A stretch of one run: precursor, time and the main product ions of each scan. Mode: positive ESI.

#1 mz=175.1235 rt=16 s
70.072 <100> / 71.074 <8> / 84.048 <5> / 98.063 <8> / 98.983 <6> / 113.013 <5> / 113.075 <17> / 119.022 <7> / 128.022 <7> / 130.100 <14> / 131.005 <11> / 131.024 <8> / 166.005 <5>

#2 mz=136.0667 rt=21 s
92.030 <20> / 93.049 <3> / 94.045 <8> / 109.056 <7> / 119.040 <100> / 120.041 <7> / 121.043 <3> / 136.067 <67>

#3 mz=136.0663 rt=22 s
92.030 <20> / 93.050 <10> / 94.045 <5> / 109.054 <5> / 119.040 <100> / 120.043 <9> / 121.045 <6> / 136.066 <50>

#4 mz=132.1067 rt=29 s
67.062 <4> / 69.076 <16> / 86.103 <100> / 87.106 <10>

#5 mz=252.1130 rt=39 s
119.041 <4> / 136.067 <100> / 137.069 <5> / 198.935 <4> / 216.944 <7> / 234.955 <30>

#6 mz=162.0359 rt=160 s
89.045 <35> / 90.042 <8> / 105.050 <6> / 107.055 <7> / 115.045 <9> / 116.054 <100> / 117.042 <7> / 117.056 <10> / 119.023 <6> / 128.027 <16> / 133.057 <15> / 134.065 <30> / 143.041 <16> / 144.050 <70> / 145.056 <14> / 146.063 <13> / 148.013 <5> / 148.045 <6>

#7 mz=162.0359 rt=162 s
89.044 <35> / 91.059 <6> / 105.050 <5> / 106.071 <8> / 107.054 <8> / 116.055 <100> / 117.037 <7> / 117.061 <16> / 119.024 <10> / 128.029 <20> / 133.056 <8> / 134.064 <44> / 143.041 <4> / 144.049 <82> / 145.054 <16> / 146.063 <8> / 148.011 <5> / 148.041 <10>

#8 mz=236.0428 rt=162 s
84.966 <4> / 116.055 <13> / 134.065 <10> / 144.048 <18> / 146.066 <6> / 148.042 <5> / 162.059 <100> / 163.063 <6> / 200.008 <4> / 202.020 <7> / 203.942 <4> / 208.033 <4> / 210.048 <16> / 216.946 <7> / 218.022 <5> / 220.034 <14> / 226.039 <5> / 228.058 <7>

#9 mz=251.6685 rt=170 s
84.087 <6> / 85.090 <6> / 86.102 <14> / 129.072 <6> / 130.094 <7> / 137.064 <24> / 159.020 <5> / 174.990 <7> / 191.943 <7> / 198.937 <7> / 203.941 <6> / 216.945 <26> / 230.935 <7> / 234.954 <100> / 235.953 <8> / 239.937 <7>

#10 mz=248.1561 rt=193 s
84.087 <17> / 91.058 <13> / 104.067 <8> / 107.053 <12> / 112.117 <21> / 113.075 <8> / 119.053 <6> / 120.062 <9> / 129.143 <5> / 131.055 <8> / 141.074 <8> / 155.123 <58> / 156.126 <6> / 178.081 <6> / 182.078 <8> / 210.074 <14> / 225.095 <100> / 226.098 <6>

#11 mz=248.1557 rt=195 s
84.086 <29> / 91.059 <16> / 103.060 <17> / 107.053 <16> / 112.118 <38> / 113.076 <22> / 119.052 <13> / 120.063 <13> / 129.142 <10> / 131.054 <14> / 155.122 <93> / 156.124 <11> / 179.089 <11> / 182.078 <15> / 197.133 <11> / 210.072 <18> / 225.094 <100> / 226.099 <20>

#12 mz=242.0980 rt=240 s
94.047 <6> / 107.055 <8> / 122.041 <34> / 137.065 <100> / 138.066 <10> / 150.069 <8> / 160.996 <31> / 179.006 <54> / 187.079 <14> / 197.018 <42> / 205.089 <8> / 210.025 <7> / 211.081 <8> / 215.026 <30> / 216.035 <6> / 229.092 <18> / 237.140 <8> / 242.098 <6>

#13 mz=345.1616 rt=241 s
93.075 <4> / 105.078 <3> / 120.087 <7> / 159.122 <4> / 171.122 <5> / 172.029 <5> / 185.098 <3> / 207.099 <5> / 228.054 <5> / 264.141 <4> / 273.169 <100> / 274.176 <21>

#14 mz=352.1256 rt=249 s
121.032 <9> / 151.043 <6> / 159.125 <7> / 167.039 <8> / 196.069 <8> / 197.051 <6> / 211.117 <9> / 227.110 <100> / 228.110 <13> / 229.126 <32> / 274.097 <6> / 329.892 <8>

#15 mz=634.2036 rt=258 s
345.148 <5> / 520.272 <3> / 522.251 <3> / 534.221 <10> / 536.237 <100> / 537.240 <32> / 538.237 <8> / 554.248 <9> / 555.249 <3>

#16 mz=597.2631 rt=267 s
126.027 <18> / 159.121 <7> / 199.152 <7> / 208.067 <15> / 213.167 <6> / 227.147 <14> / 319.245 <15> / 337.256 <47> / 338.258 <10> / 344.173 <26> / 345.180 <19> / 462.270 <100> / 463.273 <30> / 464.271 <10> / 469.254 <7> / 470.263 <8> / 480.280 <7> / 594.338 <13>

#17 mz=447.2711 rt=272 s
107.090 <9> / 137.062 <8> / 145.106 <8> / 265.082 <8> / 267.180 <8> / 375.239 <100> / 376.236 <23> / 387.211 <9> / 445.258 <36>

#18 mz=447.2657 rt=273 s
110.077 <6> / 124.080 <5> / 159.122 <5> / 161.139 <5> / 253.199 <4> / 255.216 <4> / 351.191 <4> / 369.205 <6> / 375.238 <100> / 376.241 <17> / 388.670 <5> / 445.262 <20> / 447.259 <90>

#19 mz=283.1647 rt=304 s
105.075 <10> / 119.091 <10> / 133.106 <9> / 145.105 <11> / 159.121 <21> / 161.137 <11> / 178.102 <9> / 187.110 <18> / 191.111 <9> / 196.115 <13> / 197.112 <15> / 200.119 <14> / 203.106 <10> / 206.118 <46> / 215.124 <73> / 224.128 <100> / 233.135 <30> / 271.125 <9>

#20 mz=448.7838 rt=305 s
133.105 <10> / 147.121 <19> / 159.122 <36> / 161.137 <21> / 195.143 <11> / 207.140 <10> / 337.253 <16> / 353.249 <22> / 355.265 <100> / 356.269 <26> / 371.262 <12> / 373.275 <21> / 411.224 <18> / 427.217 <40> / 429.231 <44> / 445.228 <97> / 446.232 <31> / 447.242 <85>

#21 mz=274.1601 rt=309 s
81.076 <20> / 93.075 <18> / 95.090 <15> / 105.077 <15> / 119.091 <14> / 133.106 <15> / 145.104 <16> / 147.121 <14> / 159.124 <19> / 161.138 <14> / 187.111 <16> / 196.100 <13> / 200.117 <17> / 203.104 <17> / 206.119 <41> / 215.125 <71> / 224.129 <100> / 233.132 <26>

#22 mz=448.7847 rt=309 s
95.092 <4> / 135.121 <4> / 147.122 <6> / 149.138 <4> / 159.121 <13> / 161.137 <5> / 337.256 <5> / 355.266 <24> / 356.270 <6> / 373.277 <5> / 411.223 <8> / 429.234 <30> / 430.235 <8> / 437.275 <4> / 445.229 <9> / 446.282 <9> / 446.785 <5> / 447.244 <100>

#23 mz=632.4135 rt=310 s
159.122 <3> / 337.254 <5> / 355.265 <25> / 356.269 <7> / 373.275 <9> / 410.262 <3> / 429.233 <8> / 437.277 <3> / 445.226 <3> / 446.282 <4> / 446.782 <3> / 447.243 <30> / 448.247 <9> / 465.254 <8> / 483.263 <3> / 623.409 <4> / 623.913 <3> / 632.414 <100>

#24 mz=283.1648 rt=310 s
81.076 <9> / 95.092 <12> / 105.075 <13> / 107.091 <8> / 133.106 <9> / 145.106 <11> / 159.121 <18> / 161.137 <9> / 187.110 <9> / 190.098 <12> / 196.098 <15> / 200.117 <13> / 206.119 <31> / 215.124 <82> / 224.129 <100> / 233.133 <29> / 269.108 <13> / 271.125 <9>

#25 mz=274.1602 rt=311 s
85.072 <11> / 95.091 <30> / 119.090 <16> / 145.105 <14> / 147.121 <16> / 159.121 <22> / 181.093 <15> / 183.091 <21> / 187.111 <14> / 189.093 <12> / 190.099 <12> / 196.098 <23> / 206.117 <36> / 215.123 <68> / 224.129 <100> / 233.134 <35> / 251.102 <11> / 269.107 <15>

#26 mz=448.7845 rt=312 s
133.106 <5> / 145.106 <4> / 147.121 <5> / 159.122 <10> / 161.137 <5> / 195.140 <4> / 337.257 <5> / 355.266 <24> / 356.269 <7> / 373.278 <4> / 410.262 <4> / 411.223 <7> / 429.233 <29> / 430.238 <9> / 437.277 <5> / 445.228 <6> / 446.280 <7> / 447.244 <100>

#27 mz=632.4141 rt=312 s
159.121 <5> / 337.254 <5> / 355.266 <33> / 356.268 <11> / 373.276 <11> / 391.288 <3> / 410.261 <4> / 419.268 <3> / 429.233 <8> / 446.283 <5> / 447.244 <34> / 448.247 <10> / 465.255 <13> / 466.259 <3> / 483.264 <4> / 614.404 <3> / 623.405 <4> / 632.415 <100>

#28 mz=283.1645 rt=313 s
81.076 <10> / 95.091 <14> / 105.075 <12> / 107.089 <11> / 119.090 <11> / 159.121 <16> / 161.136 <10> / 187.110 <10> / 190.097 <12> / 196.100 <18> / 197.112 <13> / 200.118 <14> / 206.118 <41> / 215.124 <74> / 224.129 <100> / 233.133 <28> / 269.110 <12> / 271.124 <10>

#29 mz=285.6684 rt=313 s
95.091 <12> / 105.075 <9> / 133.106 <7> / 145.106 <9> / 159.121 <15> / 161.138 <9> / 187.111 <9> / 190.099 <9> / 191.110 <7> / 196.100 <15> / 197.113 <12> / 200.118 <11> / 206.119 <34> / 215.124 <75> / 224.129 <100> / 233.134 <35> / 269.110 <9> / 271.124 <8>

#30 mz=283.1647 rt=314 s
95.091 <16> / 105.075 <15> / 107.092 <13> / 119.090 <16> / 133.105 <12> / 145.106 <15> / 157.105 <12> / 159.121 <21> / 161.136 <14> / 187.108 <12> / 196.099 <16> / 200.118 <16> / 206.119 <42> / 215.124 <84> / 224.129 <100> / 233.133 <32> / 269.109 <14> / 271.126 <11>

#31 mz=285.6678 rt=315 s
95.091 <15> / 105.075 <11> / 133.106 <10> / 145.105 <15> / 159.121 <18> / 161.137 <12> / 187.109 <10> / 190.099 <11> / 196.099 <16> / 197.112 <12> / 200.118 <20> / 206.118 <43> / 215.124 <76> / 224.129 <100> / 233.133 <32> / 251.100 <9> / 269.109 <12> / 271.124 <10>

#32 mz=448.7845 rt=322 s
133.106 <12> / 135.124 <14> / 147.121 <18> / 159.121 <19> / 161.138 <21> / 185.137 <12> / 247.170 <11> / 337.259 <11> / 353.250 <17> / 355.267 <73> / 356.269 <16> / 373.275 <16> / 411.224 <19> / 427.218 <18> / 429.232 <44> / 445.229 <71> / 446.229 <15> / 447.243 <100>

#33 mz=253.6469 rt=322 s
105.075 <36> / 107.091 <25> / 115.984 <22> / 131.090 <26> / 133.106 <24> / 145.106 <27> / 147.121 <25> / 157.105 <24> / 169.075 <28> / 170.082 <42> / 175.031 <26> / 183.089 <28> / 193.043 <28> / 203.062 <22> / 206.119 <39> / 215.124 <30> / 217.080 <26> / 224.128 <100>

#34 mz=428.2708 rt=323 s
133.106 <6> / 145.106 <7> / 147.121 <10> / 159.121 <6> / 161.137 <10> / 199.152 <5> / 207.142 <4> / 213.167 <8> / 245.156 <7> / 247.173 <12> / 261.189 <8> / 337.255 <5> / 355.266 <100> / 356.269 <23> / 373.277 <27> / 374.280 <6> / 393.212 <4> / 411.224 <12>

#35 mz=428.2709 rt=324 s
145.106 <5> / 147.122 <5> / 159.122 <5> / 161.137 <4> / 199.152 <5> / 213.168 <7> / 227.183 <4> / 245.157 <7> / 247.173 <5> / 254.206 <4> / 261.189 <3> / 337.255 <4> / 355.266 <100> / 356.269 <27> / 373.276 <8> / 393.214 <4> / 411.223 <14> / 412.227 <4>

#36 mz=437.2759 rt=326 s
145.108 <7> / 159.123 <7> / 199.155 <6> / 213.166 <7> / 335.190 <7> / 353.203 <6> / 355.265 <100> / 356.271 <25> / 389.158 <7> / 407.167 <10> / 409.184 <38> / 410.187 <6> / 411.218 <7> / 425.186 <6> / 427.192 <27> / 428.196 <8> / 429.233 <8> / 434.293 <9>

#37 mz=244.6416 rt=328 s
81.076 <26> / 97.973 <34> / 105.076 <56> / 107.090 <43> / 115.983 <25> / 131.090 <26> / 145.106 <30> / 159.121 <26> / 169.075 <27> / 170.082 <61> / 177.091 <28> / 183.090 <29> / 203.064 <24> / 203.106 <23> / 206.117 <41> / 215.124 <42> / 224.128 <100> / 233.135 <26>

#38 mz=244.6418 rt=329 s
91.059 <28> / 97.973 <33> / 105.075 <54> / 107.091 <42> / 115.983 <22> / 145.107 <32> / 146.114 <24> / 169.076 <31> / 170.082 <45> / 177.049 <21> / 177.090 <28> / 183.091 <24> / 196.100 <24> / 197.109 <25> / 203.064 <38> / 206.119 <50> / 215.123 <30> / 224.129 <100>

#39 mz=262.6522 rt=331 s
97.973 <21> / 105.076 <27> / 107.091 <21> / 115.982 <17> / 119.089 <16> / 145.105 <22> / 147.121 <18> / 159.120 <20> / 169.075 <22> / 170.083 <39> / 177.090 <17> / 183.090 <18> / 196.099 <25> / 197.108 <17> / 206.119 <42> / 215.123 <44> / 224.129 <100> / 233.134 <23>

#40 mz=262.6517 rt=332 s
81.077 <15> / 97.973 <34> / 105.073 <12> / 107.091 <29> / 115.985 <15> / 131.088 <16> / 133.106 <17> / 145.107 <12> / 159.122 <19> / 169.076 <16> / 170.083 <23> / 177.091 <19> / 183.090 <13> / 196.097 <30> / 206.118 <30> / 215.123 <32> / 224.128 <100> / 233.135 <25>

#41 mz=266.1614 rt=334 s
81.075 <16> / 93.076 <17> / 97.972 <15> / 105.076 <17> / 119.091 <12> / 169.074 <15> / 170.081 <26> / 172.130 <11> / 177.087 <13> / 183.090 <13> / 191.104 <11> / 196.096 <17> / 197.111 <15> / 203.063 <12> / 206.118 <32> / 215.124 <35> / 224.128 <100> / 233.132 <27>

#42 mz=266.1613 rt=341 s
81.076 <11> / 93.075 <12> / 95.091 <20> / 97.974 <11> / 105.078 <10> / 107.090 <15> / 131.089 <13> / 143.090 <11> / 157.108 <14> / 159.120 <12> / 169.076 <12> / 170.081 <36> / 197.109 <14> / 203.107 <13> / 206.118 <26> / 215.124 <26> / 224.129 <100> / 233.134 <22>

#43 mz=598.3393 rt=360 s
146.064 <35> / 162.060 <100> / 163.063 <10> / 190.054 <61> / 191.056 <12> / 208.065 <71> / 209.069 <13> / 227.144 <6> / 245.159 <6> / 297.126 <33> / 298.141 <5> / 311.143 <32> / 312.148 <10> / 337.258 <13> / 355.266 <87> / 356.269 <33> / 462.263 <12> / 463.273 <7>

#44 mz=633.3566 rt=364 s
85.035 <15> / 105.074 <4> / 119.091 <5> / 130.092 <13> / 133.105 <6> / 144.106 <5> / 171.122 <5> / 411.255 <7> / 456.313 <8> / 536.238 <8> / 563.376 <8> / 633.358 <100>

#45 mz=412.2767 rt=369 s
109.106 <7> / 119.092 <8> / 133.106 <7> / 135.121 <10> / 147.121 <10> / 149.138 <13> / 161.137 <9> / 175.153 <9> / 195.142 <8> / 215.184 <12> / 221.157 <7> / 229.200 <7> / 247.172 <14> / 261.188 <8> / 275.202 <7> / 357.282 <100> / 358.285 <28> / 395.227 <11>

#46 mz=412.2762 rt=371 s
95.091 <12> / 107.089 <8> / 109.106 <9> / 133.107 <11> / 135.122 <13> / 147.121 <8> / 149.137 <11> / 161.137 <15> / 175.151 <10> / 195.144 <8> / 201.167 <9> / 221.157 <9> / 247.172 <9> / 275.203 <8> / 339.272 <8> / 357.281 <100> / 358.285 <21> / 395.225 <11>

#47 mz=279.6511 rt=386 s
86.103 <12> / 95.092 <10> / 104.112 <35> / 112.996 <16> / 125.005 <19> / 131.007 <11> / 136.936 <24> / 139.037 <8> / 154.947 <24> / 162.954 <17> / 172.957 <17> / 180.962 <26> / 184.077 <100> / 198.972 <21> / 210.972 <9> / 216.983 <22> / 228.983 <13> / 258.043 <10>

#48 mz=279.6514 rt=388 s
86.103 <21> / 93.076 <8> / 104.112 <41> / 112.996 <19> / 125.004 <21> / 131.006 <18> / 136.936 <14> / 149.017 <13> / 154.946 <19> / 162.951 <16> / 172.959 <15> / 180.963 <15> / 184.078 <100> / 190.967 <7> / 198.972 <23> / 216.982 <19> / 228.982 <19> / 240.103 <7>

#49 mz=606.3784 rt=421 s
131.076 <13> / 199.026 <16> / 217.036 <8> / 427.351 <11> / 570.376 <19> / 570.864 <16> / 603.388 <18> / 604.391 <8> / 606.379 <100>

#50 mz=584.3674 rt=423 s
131.076 <7> / 148.010 <6> / 163.114 <5> / 369.355 <6> / 548.355 <23> / 548.851 <14> / 549.356 <8> / 584.364 <100>

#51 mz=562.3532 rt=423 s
131.074 <18> / 159.034 <5> / 187.150 <6> / 367.343 <11> / 385.344 <5> / 515.314 <5> / 526.341 <23> / 526.846 <21> / 527.342 <7> / 562.353 <100>

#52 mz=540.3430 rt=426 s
504.324 <10> / 504.830 <5> / 540.339 <100>

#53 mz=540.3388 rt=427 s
395.484 <7> / 504.330 <9> / 540.341 <100>

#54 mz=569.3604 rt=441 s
117.099 <6> / 477.270 <5> / 533.858 <5> / 569.362 <100>

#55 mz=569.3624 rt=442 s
175.137 <7> / 569.363 <100>

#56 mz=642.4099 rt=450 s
165.095 <10> / 469.373 <18> / 606.394 <5> / 642.409 <100>

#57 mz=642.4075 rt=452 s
469.368 <6> / 642.408 <100>

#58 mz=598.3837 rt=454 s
313.204 <4> / 598.384 <100>

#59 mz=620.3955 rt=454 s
135.120 <4> / 165.094 <5> / 620.394 <100>

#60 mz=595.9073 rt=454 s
117.095 <100> / 525.346 <56>

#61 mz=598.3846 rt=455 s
117.094 <6> / 595.452 <4> / 598.383 <100>

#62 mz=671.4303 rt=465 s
117.098 <5> / 671.427 <100>

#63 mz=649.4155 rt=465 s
117.096 <5> / 647.371 <4> / 649.417 <100>

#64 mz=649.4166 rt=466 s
81.036 <5> / 471.385 <7> / 579.336 <5> / 647.418 <5> / 649.417 <100>

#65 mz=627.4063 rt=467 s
598.405 <4> / 627.403 <100>

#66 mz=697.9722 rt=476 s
117.095 <100> / 175.133 <44>

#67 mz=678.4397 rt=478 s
99.083 <5> / 678.435 <100>

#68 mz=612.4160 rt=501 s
117.096 <7> / 175.139 <6> / 609.364 <5> / 612.414 <100>

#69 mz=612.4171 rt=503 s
255.157 <6> / 389.253 <6> / 503.327 <5> / 612.419 <100>

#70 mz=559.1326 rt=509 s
223.066 <12> / 224.068 <8> / 225.060 <9> / 227.048 <9> / 283.055 <6> / 285.016 <7> / 287.012 <8> / 299.068 <8> / 301.064 <11> / 356.072 <9> / 357.075 <11> / 358.067 <6> / 557.372 <6> / 559.131 <100>

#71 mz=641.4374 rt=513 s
117.097 <10> / 175.138 <10> / 389.257 <5> / 641.437 <100>

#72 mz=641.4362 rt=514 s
89.068 <5> / 117.095 <9> / 133.087 <4> / 175.138 <9> / 186.128 <4> / 389.249 <8> / 447.295 <5> / 563.374 <5> / 581.060 <5> / 641.437 <100>

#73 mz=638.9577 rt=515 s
117.095 <56> / 157.127 <35> / 175.137 <100> / 635.409 <72> / 635.729 <30> / 635.770 <38> / 636.075 <39> / 636.414 <33> / 637.420 <41>

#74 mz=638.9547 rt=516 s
117.100 <88> / 354.083 <54> / 635.406 <56> / 635.745 <100> / 636.077 <67> / 637.424 <65>

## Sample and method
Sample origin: Mus musculus
Acquired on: impact
Run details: health: Chagas disease (infected); material: feces; method: LC-MS C18 positive ESI, maXis Impact; treatment: Trypanosoma cruzi infection (CL+Luc); extract: 50% methanol; latitude and longitude as deposited: 32.84 N, 117.26 W; infection phase: post; time: day 21 post-infection
